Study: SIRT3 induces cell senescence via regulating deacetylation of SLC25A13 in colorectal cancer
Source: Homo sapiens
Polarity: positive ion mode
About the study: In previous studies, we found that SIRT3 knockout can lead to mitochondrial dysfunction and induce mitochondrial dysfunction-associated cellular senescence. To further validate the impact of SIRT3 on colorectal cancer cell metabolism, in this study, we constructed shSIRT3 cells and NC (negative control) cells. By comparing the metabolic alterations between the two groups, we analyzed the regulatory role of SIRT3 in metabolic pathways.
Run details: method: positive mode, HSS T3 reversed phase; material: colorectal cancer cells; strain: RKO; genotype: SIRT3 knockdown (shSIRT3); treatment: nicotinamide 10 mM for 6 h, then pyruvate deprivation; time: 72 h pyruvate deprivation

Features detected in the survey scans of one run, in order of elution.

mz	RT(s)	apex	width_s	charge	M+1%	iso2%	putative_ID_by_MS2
408.9169	68	7.2e6	5	1	16	11
204.9560	68	6.5e6	5	1	12	13
340.9299	68	6.3e6	6	1	13	10
158.9633	69	6.8e7	4	-	-	-
226.9503	70	2.6e8	5	1	4	1
90.9768	70	1.1e8	7	1	1	-
362.9243	70	7.3e7	5	1	6	3
430.9115	70	6.9e7	5	1	8	2
294.9373	70	4.6e7	5	1	4	2
498.8987	70	4.2e7	5	1	8	3
566.8855	70	3.9e7	5	1	10	3
702.8594	70	3.4e7	5	1	12	-
634.8724	70	3.3e7	5	1	9	-
770.8464	70	2.7e7	5	1	13	-
838.8334	70	2.2e7	5	1	12	-
600.8789	70	9.9e6	5	1	11	-
906.8205	70	9.7e6	5	1	15	-
668.8658	70	8.8e6	5	-	-	-
446.8852	70	7.9e6	4	-	-	-
974.8078	70	6.6e6	4	-	-	-
736.8529	70	6.6e6	5	-	-	-
242.9241	71	2.2e7	5	1	3	7
115.0363	71	1.7e7	12	1	4	-
378.8981	71	8.9e6	5	-	-	-
180.9031	73	1.1e7	3	-	-	-
222.8875	74	1.2e7	7	-	-	-
82.9451	75	2.5e7	3	-	-	-
280.8457	75	7.3e6	7	-	-	-
82.9451	76	3.1e7	4	-	-	-
216.9217	76	3.1e7	5	-	-	-
206.8929	76	2.1e7	5	-	-	-
138.9058	76	1.7e7	3	-	-	-
264.8511	76	1.6e7	5	-	-	-
96.9218	76	1.5e7	5	-	-	-
266.8481	76	1.5e7	5	-	-	-
208.8899	76	1.3e7	5	-	-	-
140.9028	76	1.1e7	6	-	-	-
324.8064	76	1.1e7	4	-	-	-
218.9187	76	1.0e7	5	-	-	-
148.9346	76	8.7e6	6	-	-	-
382.7647	76	8.4e6	4	-	-	-
322.8094	76	8.0e6	4	-	-	-
196.8641	76	7.8e6	5	-	-	-
332.8381	76	7.1e6	3	-	-	-
198.8612	76	7.1e6	6	-	-	-
274.8798	76	7.0e6	4	-	-	-
392.7934	76	6.9e6	3	-	-	-
80.9481	77	9.0e7	5	-	-	-
206.0543	77	3.1e7	3	1	6	-
256.8193	77	1.7e7	6	-	-	-
254.8223	77	1.4e7	6	-	-	-
178.0578	77	9.9e6	4	-	-	-
258.8165	77	8.4e6	6	-	-	-
172.0572	77	8.2e6	3	-	-	-	C5H11NNaO4+
197.1000	77	7.9e6	3	-	-	-
314.7776	77	7.7e6	6	-	-	-
175.1182	78	1.1e8	3	1	6	-	Arginine, C6H14N4O2 [M+H]+
156.0761	78	3.6e7	3	-	-	-	C6H9N3O2 [M+H]+
110.0711	78	7.4e6	3	-	-	-
112.0367	78	6.5e6	3	-	-	-
104.1069	79	1.1e9	4	1	0	-
120.0652	79	1.2e8	4	1	5	-	C4H10NO3+
105.1102	79	6.2e7	4	1	2	-
164.0286	79	4.7e7	3	-	-	-
142.0469	79	4.6e7	4	-	-	-
184.0725	79	4.1e7	3	1	5	-	Phosphocholine, C5H15NO4P [M]+
90.0551	79	4.0e7	3	-	-	-
280.0905	79	2.6e7	3	1	10	-	C8H20NO6P [M+Na]+
102.0549	79	1.4e7	3	-	-	-
219.0255	79	1.4e7	4	1	8	-
203.0516	80	1.3e8	5	1	6	1
148.0597	80	8.8e7	4	1	5	-	glutamic acid, C5H9NO4 [M+H]+
258.1088	80	6.7e7	3	1	9	-	C8H21NO6P+
243.1821	80	4.2e7	3	-	-	-
170.0416	80	3.1e7	4	1	6	-
192.0234	80	2.2e7	4	-	-	-
84.0446	80	1.7e7	5	-	-	-
245.1792	80	1.4e7	3	-	-	-
214.0052	80	7.4e6	4	-	-	-
175.0569	81	2.3e7	4	-	-	-
311.9814	81	6.1e6	3	-	-	-
98.9842	81	1.1e8	4	-	-	-
142.9474	81	3.3e7	7	-	-	-
118.0860	81	2.2e7	3	-	-	-
120.9658	81	1.0e7	5	-	-	-
262.9055	81	9.7e6	5	-	-	-
162.1117	82	6.8e7	4	1	7	-	C7H16NO3+
164.9293	82	3.1e7	5	-	-	-
84.0810	82	2.4e7	7	1	7	-
137.0704	83	1.8e8	3	1	7	-	C7H9N2O+
80.9481	83	2.5e7	4	-	-	-
89.0599	83	1.2e7	9	1	5	-
99.0805	83	8.6e6	23	-	-	-
173.0413	84	4.8e7	4	1	5	-
115.0364	85	5.9e7	3	1	3	-
244.0779	85	2.6e7	4	1	8	-
332.0933	85	1.9e7	3	-	-	-	N-acetylneuraminate, C11H19NO9 [M+Na]+
75.0444	85	7.8e6	8	-	-	-
310.1115	85	6.2e6	3	-	-	-
132.0762	86	1.4e9	3	1	4	1
116.0703	86	5.7e8	3	-	-	-
265.1103	86	2.7e8	3	1	13	4	C12H17N4OS+
129.0654	86	6.2e7	3	1	5	-	C5H9N2O2+
122.0709	86	5.7e7	4	1	8	-
263.1448	86	3.7e7	3	-	-	-	C8H19N6O4+
630.0671	86	2.8e7	3	1	16	-
652.0490	86	2.4e7	3	1	18	-
150.0767	86	2.0e7	3	-	-	-
178.0701	86	1.8e7	4	-	-	-	C6H12NO5+
256.0801	86	1.8e7	3	1	15	-
90.0551	86	1.7e7	3	-	-	-
255.0961	86	1.7e7	3	1	13	-
203.1493	86	1.6e7	3	-	-	-
136.0475	86	1.4e7	3	-	-	-
608.0854	86	1.3e7	3	-	-	-
114.0660	86	1.2e7	5	-	-	-
674.0307	86	1.1e7	3	1	25	-
124.0389	86	1.1e7	3	-	-	-
112.0503	86	1.0e7	3	-	-	-
324.0573	86	9.5e6	3	-	-	-
204.0857	86	9.1e6	4	-	-	-
347.0231	86	8.7e6	3	-	-	-
88.0217	86	8.5e6	3	-	-	-
176.1273	86	7.8e6	3	-	-	-
140.0812	86	6.9e6	3	-	-	-
204.1221	87	3.2e7	3	1	10	-	C9H18NO4+
138.0519	87	1.6e7	3	-	-	-
133.0732	87	7.6e6	3	-	-	-
267.0573	87	6.5e6	3	-	-	-
224.1269	87	6.4e6	3	-	-	-
148.9968	87	1.5e7	3	-	-	-
127.0150	87	1.0e7	3	-	-	-
170.9785	87	9.5e6	3	-	-	-
192.9604	87	6.3e6	3	-	-	-
101.0032	88	8.9e6	10	-	-	-
104.1070	89	1.3e8	4	-	-	-
307.0816	89	5.0e7	6	2	24	-
613.1559	89	1.4e7	6	1	25	10
635.1377	89	1.1e7	5	1	26	10
657.1195	89	6.6e6	5	1	29	11
80.9481	90	3.1e7	12	-	-	-
115.0364	90	1.6e7	9	-	-	-
118.0860	91	1.2e8	5	1	6	-
82.9452	91	1.0e7	14	-	-	-
256.8194	91	9.7e6	11	-	-	-
254.8224	91	7.8e6	11	-	-	-
140.0676	91	7.5e6	5	-	-	-
138.9058	91	7.1e6	13	-	-	-
164.9293	92	2.3e7	8	-	-	-
104.1069	93	1.5e8	13	-	-	-
330.0712	96	1.3e7	25	1	13	5
142.9474	100	2.0e7	6	-	-	-
152.0560	100	1.0e7	6	-	-	-	C5H6N5O+
262.9055	101	6.6e6	16	-	-	-
98.9842	102	6.2e7	4	-	-	-
98.9842	105	6.1e7	16	-	-	-
115.1115	105	8.6e6	17	-	-	-
79.0215	106	3.8e7	9	-	-	-
132.0762	107	4.9e7	13	-	-	-
113.0344	107	3.1e7	6	-	-	-	C4H5N2O2+
142.9474	107	1.3e7	6	-	-	-
99.0805	107	8.9e6	7	-	-	-
174.0378	108	2.0e7	8	-	-	-
116.0704	109	1.4e7	19	-	-	-	C5H9NO2 [M+H]+
127.0385	110	1.2e7	95	-	-	-	C6H7O3+
115.1115	113	9.0e6	4	-	-	-
89.0599	113	1.5e7	22	-	-	-
99.0805	113	9.4e6	7	-	-	-
113.0344	114	4.0e7	13	-	-	-	C4H5N2O2+
118.0860	117	1.3e8	7	1	5	-
255.0962	117	1.9e7	5	1	11	-	Nicotinamide riboside, C11H15N2O5 [M]+
75.0444	117	8.3e6	31	-	-	-
79.0215	119	5.3e7	13	1	2	6
79.0215	120	5.4e7	5	1	2	5
101.0031	120	7.8e6	9	-	-	-
130.0494	120	7.4e6	4	-	-	-
89.0599	122	1.3e7	9	-	-	-
99.0805	122	9.1e6	9	-	-	-
115.1115	122	8.9e6	11	-	-	-
150.0767	123	6.0e7	5	1	7	-
84.0446	125	7.2e6	18	-	-	-
174.0378	125	2.9e7	22	-	-	-
148.0419	125	1.5e7	16	-	-	-	C5H10NO2S+
145.0488	125	9.5e6	33	-	-	-	C6H9O4+
166.0524	125	9.1e6	43	1	5	5	Methionine sulfoxide, C5H11NO3S [M+H]+
99.0804	126	9.5e6	8	-	-	-
112.0503	126	7.3e6	4	-	-	-
115.1115	127	9.5e6	12	-	-	-
136.0612	128	2.2e8	5	1	5	-	C5H6N5+
287.1095	128	1.7e7	6	1	10	-
130.0494	131	1.6e7	11	-	-	-
145.0488	131	9.4e6	3	-	-	-	C6H9O4+
152.0559	132	1.2e9	8	1	5	-	C5H6N5O+
303.1044	132	8.4e7	6	1	10	-
325.0861	132	2.4e7	13	1	11	-
153.0530	132	2.2e7	7	1	7	-
627.1832	132	2.1e7	10	1	26	5
153.0399	132	1.1e7	5	1	8	-
135.0295	132	6.8e6	6	1	8	-
395.1401	133	2.4e7	7	1	13	3
112.0503	133	2.3e7	6	1	5	-
244.0915	134	2.1e7	8	1	10	-
84.0811	134	1.9e7	8	-	-	-
151.0610	134	1.5e7	14	1	10	3
79.0215	134	9.9e6	17	-	-	-
301.1061	134	8.6e6	9	1	9	-
256.0801	135	2.2e7	8	1	13	-
124.0389	135	1.4e7	13	1	6	-	C6H6NO2+
99.0805	135	8.3e6	4	-	-	-
150.0577	136	2.8e8	14	1	0	-	Methionine, C5H11NO2S [M+H]+
118.0860	136	1.5e7	16	-	-	-
104.0528	136	1.2e7	14	-	-	-	C4H10NS+
133.0312	137	6.6e7	14	1	6	5	C5H9O2S+
204.1221	137	2.2e7	8	1	10	-	C9H18NO4+
113.0344	138	1.2e8	13	1	4	-	C4H5N2O2+
104.1069	138	8.2e6	22	-	-	-	C5H14NO [M]+
130.0494	138	4.5e7	6	-	-	-
115.1115	139	9.1e6	8	-	-	-
325.0414	139	7.4e6	7	1	11	-
152.0311	140	9.3e6	4	1	5	-
75.0444	140	9.0e6	36	-	-	-
148.0420	141	2.7e7	18	1	6	5	C5H10NO2S+
98.9842	141	7.4e6	12	-	-	-
130.0494	142	6.5e7	8	1	5	1
84.0810	142	2.3e7	10	-	-	-
84.0446	142	1.5e7	10	1	4	-
89.0599	144	1.5e7	20	-	-	-
245.0755	144	9.0e6	9	1	9	-	Pseudouridine, C9H12N2O6 [M+H]+
267.0573	144	6.9e6	9	1	10	-
145.0489	145	8.8e6	18	-	-	-	C6H9O4+
115.1115	145	8.9e6	3	-	-	-
206.1013	145	8.1e6	22	1	8	-	C8H16NO5+
99.0805	146	9.7e6	14	-	-	-
113.0343	148	2.0e7	7	-	-	-	Uracil, C4H4N2O2 [M+H]+
89.0599	149	1.5e7	4	-	-	-
338.0997	149	8.0e6	6	1	14	4
118.0860	151	6.2e6	41	-	-	-
615.1715	152	8.2e6	5	1	23	9
308.0893	153	3.6e8	8	1	11	4
330.0711	153	1.6e7	18	1	10	4
84.0810	156	2.9e7	19	-	-	-
123.0549	158	6.6e8	8	1	0	-	C6H6N2O [M+H]+
124.0582	158	4.3e7	7	1	3	-
137.0451	159	3.5e8	5	-	-	-
259.0923	159	6.9e6	8	1	14	-
130.0494	161	2.1e7	10	-	-	-
84.0810	162	2.9e7	4	1	7	-
99.0804	162	9.8e6	26	-	-	-
348.0683	163	1.4e7	12	1	11	-
84.0810	165	2.7e7	8	1	7	-
112.0503	165	1.3e7	7	1	4	-	C4H6N3O+
89.0599	166	1.6e7	19	-	-	-
75.0444	166	8.5e6	7	-	-	-
137.0451	167	6.2e8	9	-	-	-
130.0494	168	2.4e7	5	-	-	-
99.0805	170	9.1e6	7	-	-	-
159.0269	171	2.3e7	19	-	-	-
84.0446	172	9.0e6	8	-	-	-
89.0599	173	1.6e7	12	-	-	-
137.0451	174	7.3e8	6	-	-	-
84.0810	174	2.5e7	4	-	-	-
145.0488	175	9.8e6	24	-	-	-	C6H9O4+
84.0446	176	9.5e6	5	-	-	-
137.0495	179	6.8e6	12	-	-	-
84.0810	180	2.6e7	7	-	-	-
295.0646	181	2.5e7	31	1	11	-
137.0452	182	1.3e9	8	1	0	-
138.0484	184	8.2e7	16	1	2	-
130.0494	184	4.6e7	16	-	-	-
159.0270	184	3.2e7	13	1	6	-
138.0422	184	2.2e7	16	1	5	-
84.0446	184	1.1e7	18	-	-	-
137.0396	184	1.0e7	12	1	5	29
145.0488	184	8.9e6	7	-	-	-
273.0828	184	8.2e7	13	1	11	-
137.0507	184	9.3e6	15	-	-	-
84.0810	185	2.9e7	8	-	-	-
89.0599	185	1.7e7	32	-	-	-
137.0405	185	9.8e6	10	-	-	-
75.0444	185	9.5e6	19	-	-	-
113.0345	185	7.8e6	6	-	-	-	Uracil, C4H4N2O2 [M+H]+
170.0803	190	1.3e7	11	-	-	-
166.0716	190	9.7e6	5	-	-	-	C6H8N5O+
258.1071	190	8.1e6	7	1	11	-
99.0805	191	1.0e7	12	-	-	-
84.0810	192	3.3e7	4	-	-	-
115.1115	192	1.0e7	24	-	-	-
145.0488	193	9.1e6	20	-	-	-	C6H9O4+
170.0803	194	2.4e7	6	1	9	-
86.0966	194	1.9e7	3	-	-	-
364.0632	197	6.6e6	15	1	13	-
166.0716	198	3.1e7	5	1	7	-	C6H8N5O+
86.0966	199	1.1e8	11	-	-	-
130.0494	201	1.2e7	7	-	-	-
84.0446	201	7.3e6	12	-	-	-
99.0805	204	1.0e7	17	-	-	-
113.0344	205	2.1e7	11	-	-	-	C4H5N2O2+
268.1389	205	1.4e7	22	1	12	-	C11H18N5O3+
86.0966	208	1.4e8	8	1	6	-
136.0751	208	1.2e7	7	-	-	-
202.1791	208	8.3e6	11	1	12	-	4-Hydroxy-1-(2-hydroxyethyl)-2,2,6,6-tetramethylpiperidine, C11H23NO2 [M+H]+
318.1180	208	7.1e6	17	1	15	-
86.0966	211	1.4e8	7	1	6	-
84.0446	211	6.9e6	17	-	-	-
113.0344	213	3.8e7	8	-	-	-	C4H5N2O2+
166.0716	213	2.1e7	4	-	-	-
608.0855	213	1.7e7	59	1	20	5
89.0599	213	1.6e7	6	-	-	-
115.1115	213	1.0e7	32	-	-	-
165.0539	214	1.1e7	16	-	-	-
123.0437	214	6.4e6	13	-	-	-
145.0489	215	8.2e6	5	-	-	-	C6H9O4+
113.0344	217	4.0e7	4	-	-	-	C4H5N2O2+
136.0751	217	1.3e7	9	-	-	-	C8H10NO+
75.0444	218	9.8e6	26	-	-	-
123.0549	219	1.0e7	18	-	-	-
87.1000	221	6.7e6	3	-	-	-
166.0716	222	4.8e7	9	1	7	-	C6H8N5O+
84.0811	222	2.6e7	4	1	8	-
145.0489	223	8.8e6	9	-	-	-	C6H9O4+
136.0751	224	1.6e7	6	-	-	-	C8H10NO+
165.0539	224	1.3e7	7	-	-	-
132.1014	225	6.9e8	22	1	0	-	C6H14NO2+
133.1047	225	4.9e7	22	1	3	-
282.1181	225	1.2e7	11	1	10	-	C11H16N5O4+
87.1000	225	7.9e6	7	1	4	-
137.0452	226	2.1e7	6	-	-	-
127.0385	231	9.9e6	16	-	-	-	C6H7O3+
113.0343	233	5.4e7	16	-	-	-	C4H5N2O2+
136.0751	233	3.3e7	9	1	10	-	C8H10NO+
307.0815	234	2.1e7	26	-	-	-
115.1115	235	1.0e7	4	-	-	-
91.0543	235	6.6e6	17	1	8	-
182.0803	236	1.8e8	11	1	10	1
136.0751	236	3.9e7	4	1	8	-	C8H10NO+
165.0539	236	3.2e7	11	1	11	-
123.0437	236	1.6e7	11	1	9	-
130.0494	236	8.5e6	19	-	-	-
119.0488	236	8.3e6	6	1	11	-
147.0433	236	7.4e6	11	1	11	-
123.0549	237	1.1e7	22	-	-	-
89.0599	240	1.7e7	15	-	-	-
99.0805	240	1.1e7	26	-	-	-
115.1115	240	9.9e6	6	-	-	-
84.0446	242	6.9e6	27	-	-	-
127.0385	243	1.1e7	22	-	-	-	C6H7O3+
145.0489	243	9.4e6	68	-	-	-	C6H9O4+
89.0599	245	1.8e7	4	-	-	-
75.0444	245	1.0e7	14	-	-	-
137.0452	245	7.9e6	31	-	-	-
86.0602	247	1.6e7	11	-	-	-
84.0811	248	2.8e7	6	-	-	-
113.0343	253	1.0e8	20	1	4	-
86.0603	254	2.1e7	12	1	5	-
113.0344	259	1.4e8	5	-	-	-
84.0810	260	3.3e7	4	-	-	-
75.0444	260	1.1e7	16	-	-	-
150.0767	263	1.6e7	9	1	8	-
113.0343	266	2.0e8	7	-	-	-
75.0444	268	8.5e6	8	-	-	-
123.0549	269	9.7e6	26	-	-	-
130.0494	269	8.2e6	10	-	-	-
489.1439	269	1.8e7	11	1	18	5
113.0344	270	2.4e8	7	1	4	-
245.0755	270	8.7e7	18	1	10	1
267.0573	271	5.6e7	17	1	10	1
84.0810	271	3.4e7	17	-	-	-
75.0444	271	1.1e7	4	-	-	-
130.0494	272	7.3e6	8	-	-	-
84.0446	278	6.6e6	35	-	-	-
127.0385	279	1.0e7	28	-	-	-	C6H7O3+
166.0716	281	1.9e7	4	-	-	-	C6H8N5O+
130.0494	281	7.7e6	20	-	-	-
166.0716	285	2.4e7	4	-	-	-	C6H8N5O+
123.0549	290	8.0e6	13	-	-	-
89.0599	292	1.8e7	5	-	-	-
99.0805	292	1.1e7	52	-	-	-
84.0810	294	3.6e7	21	-	-	-
166.0716	295	5.7e7	11	1	7	-	C6H8N5O+
89.0599	301	1.7e7	11	-	-	-
127.0385	303	9.6e6	6	-	-	-
130.0494	303	7.7e6	6	-	-	-
84.0811	307	3.2e7	4	-	-	-
320.0893	307	1.0e7	9	1	13	5
89.0599	308	1.9e7	14	-	-	-
127.0386	313	1.0e7	22	-	-	-
145.0489	313	8.7e6	73	-	-	-	C6H9O4+
267.1437	317	1.9e7	16	1	13	1
113.0344	317	9.9e6	5	-	-	-	Uracil, C4H4N2O2 [M+H]+
130.0494	317	8.1e6	16	-	-	-
75.0444	319	1.1e7	74	-	-	-
89.0599	320	1.7e7	4	-	-	-
84.0446	321	6.3e6	27	-	-	-
127.0498	323	2.0e7	20	1	6	-	Thymine, C5H6N2O2 [M+H]+
123.0549	327	7.8e6	4	-	-	-
84.0811	328	3.3e7	4	-	-	-
218.1376	328	8.5e6	13	1	11	-
84.0810	331	3.8e7	5	-	-	-
89.0599	334	1.8e7	8	-	-	-
123.0549	334	7.7e6	6	-	-	-
